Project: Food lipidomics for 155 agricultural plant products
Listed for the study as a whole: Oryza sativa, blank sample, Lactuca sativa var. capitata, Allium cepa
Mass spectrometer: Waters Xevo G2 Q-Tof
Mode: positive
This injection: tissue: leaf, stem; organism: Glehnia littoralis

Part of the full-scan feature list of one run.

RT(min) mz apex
6.89 782.637 7.0e2
6.91 1009.830 1.6e3
6.91 923.681 1.2e3
6.91 341.318 1.2e3
6.91 958.843 1.1e3
6.91 972.526 9.6e2
6.91 1027.835 8.2e2
6.91 970.532 7.8e2
6.91 761.593 6.9e2
6.91 1464.972 5.6e2
6.91 427.380 5.6e2
6.91 960.845 4.6e2
6.93 1024.847 2.1e3
6.93 1026.852 1.6e3
6.93 872.568 1.4e3
6.93 999.882 6.8e2
6.93 1015.805 6.7e2
6.93 782.650 6.5e2
6.93 906.814 6.0e2
6.93 1101.728 3.6e2
6.93 1013.800 2.5e2
6.94 696.608 2.0e3
6.94 713.608 1.5e3
6.94 147.931 1.3e3
6.94 1046.832 1.3e3
6.94 714.501 1.2e3
6.94 812.669 9.6e2
6.94 1049.837 8.1e2
6.94 751.608 7.0e2
6.94 1080.891 5.8e2
6.94 924.769 5.2e2
6.94 957.773 3.6e2
6.94 205.196 3.2e2
6.95 1054.888 1.1e3
6.95 1473.965 7.3e2
6.95 1140.945 2.6e2
6.97 1046.816 1.6e3
6.97 886.750 1.5e3
6.97 1008.835 1.5e3
6.97 912.766 1.3e3
6.97 745.594 1.2e3
6.97 678.605 1.2e3
6.97 996.832 1.1e3
6.97 959.862 7.0e2
6.97 1039.897 6.9e2
6.97 1084.880 4.6e2
6.97 1040.887 4.0e2
6.97 1018.837 3.2e2
6.97 954.778 2.6e2
6.99 758.571 1.8e3
6.99 1126.929 8.2e2
6.99 884.712 7.4e2
6.99 980.822 6.8e2
6.99 992.815 6.4e2
6.99 898.719 4.7e2
6.99 960.814 4.5e2
6.99 888.753 4.2e2
6.99 1048.801 3.0e2
7.00 959.824 1.2e3
7.00 1038.879 9.4e2
7.00 1055.883 7.1e2
7.00 1081.912 6.0e2
7.00 958.800 4.1e2
7.00 679.591 3.1e2
7.02 149.933 9.9e2
7.02 998.823 7.3e2
7.02 1253.035 6.5e2
7.02 1295.039 5.2e2
7.03 996.800 2.0e3
7.03 822.730 2.0e3
7.03 615.564 1.7e3
7.03 712.656 8.9e2
7.03 423.397 8.8e2
7.03 848.794 8.7e2
7.03 782.610 8.4e2
7.03 1037.829 7.2e2
7.03 978.808 5.5e2
7.03 716.504 3.9e2
7.03 724.650 3.7e2
7.03 957.830 3.0e2
7.06 690.510 1.5e3
7.06 759.575 8.1e2
7.06 1033.858 6.2e2
7.06 863.749 5.7e2
7.06 1039.878 5.5e2
7.06 1273.013 5.4e2
7.06 991.794 4.5e2
7.06 1067.856 4.1e2
7.08 995.787 1.1e3
7.08 804.722 1.0e3
7.08 188.958 8.1e2
7.08 409.384 7.5e2
7.08 763.594 6.4e2
7.08 1007.810 5.4e2
7.08 984.824 4.0e2
7.08 738.649 3.5e2
7.08 745.674 2.6e2
7.10 688.635 1.9e3
7.10 764.612 9.4e2
7.10 853.728 7.5e2
7.10 301.214 2.8e2
7.10 959.777 2.5e2
7.12 912.761 1.9e3
7.12 888.762 1.8e3
7.12 957.798 1.3e3
7.12 1072.853 8.7e2
7.12 397.383 7.4e2
7.12 1073.830 6.2e2
7.12 541.473 5.1e2
7.12 1000.884 5.1e2
7.12 808.660 4.7e2
7.12 167.037 3.1e2
7.12 689.579 2.9e2
7.14 848.773 1.8e3
7.14 1026.847 1.4e3
7.14 808.679 1.1e3
7.14 688.616 9.1e2
7.14 687.595 7.4e2
7.14 217.195 6.8e2
7.14 151.076 6.6e2
7.14 809.698 6.6e2
7.14 259.242 5.1e2
7.14 190.961 5.0e2
7.14 691.513 5.0e2
7.14 338.341 3.9e2
7.14 783.635 3.4e2
7.17 847.760 2.0e3
7.17 1016.832 1.9e3
7.17 912.777 1.8e3
7.17 1021.831 1.8e3
7.17 946.778 1.7e3
7.17 781.622 1.6e3
7.17 896.677 1.4e3
7.17 191.106 1.4e3
7.17 958.829 1.0e3
7.17 967.832 8.6e2
7.17 191.179 8.2e2
7.17 177.165 6.6e2
7.17 205.195 5.3e2
7.17 427.373 5.1e2
7.17 893.541 4.6e2
7.17 189.160 4.1e2
7.17 207.159 3.4e2
7.19 945.768 1.5e3
7.19 1007.826 1.2e3
7.19 149.132 1.0e3
7.19 904.749 9.7e2
7.19 675.604 9.6e2
7.19 691.600 9.2e2
7.19 599.488 8.8e2
7.19 1443.016 8.7e2
7.19 914.789 7.7e2
7.19 679.623 6.4e2
7.19 461.409 3.5e2
7.21 678.611 1.8e3
7.21 561.506 1.4e3
7.21 626.589 1.0e3
7.21 1006.808 9.8e2
7.21 900.775 5.3e2
7.21 1470.064 5.2e2
7.21 964.771 4.9e2
7.21 673.592 4.2e2
7.21 672.594 3.7e2
7.22 1022.832 1.6e3
7.22 595.493 8.3e2
7.22 129.103 5.6e2
7.22 957.777 5.2e2
7.23 1012.878 1.2e3
7.23 149.929 1.1e3
7.23 1223.988 9.6e2
7.23 679.600 5.1e2
7.23 894.540 3.2e2
7.24 700.625 1.1e3
7.24 835.778 3.4e2
7.25 561.496 1.4e3
7.25 1023.823 1.1e3
7.25 696.590 8.8e2
7.25 1222.992 8.7e2
7.25 966.844 8.6e2
7.25 994.819 8.4e2
7.25 767.668 7.9e2
7.25 1036.860 6.7e2
7.25 170.120 6.2e2
7.25 163.145 5.9e2
7.25 114.092 4.8e2
7.25 808.760 4.8e2
7.25 630.559 3.8e2
7.25 940.837 2.9e2
7.25 862.774 2.0e3
7.25 739.634 2.0e3
7.25 759.569 1.0e3
7.25 1023.847 9.9e2
7.25 996.783 8.8e2
7.25 897.707 7.2e2
7.25 741.660 4.6e2
7.25 1255.058 4.6e2
7.25 995.844 4.3e2
7.25 1071.842 4.1e2
7.25 920.806 4.1e2
7.25 673.601 3.8e2
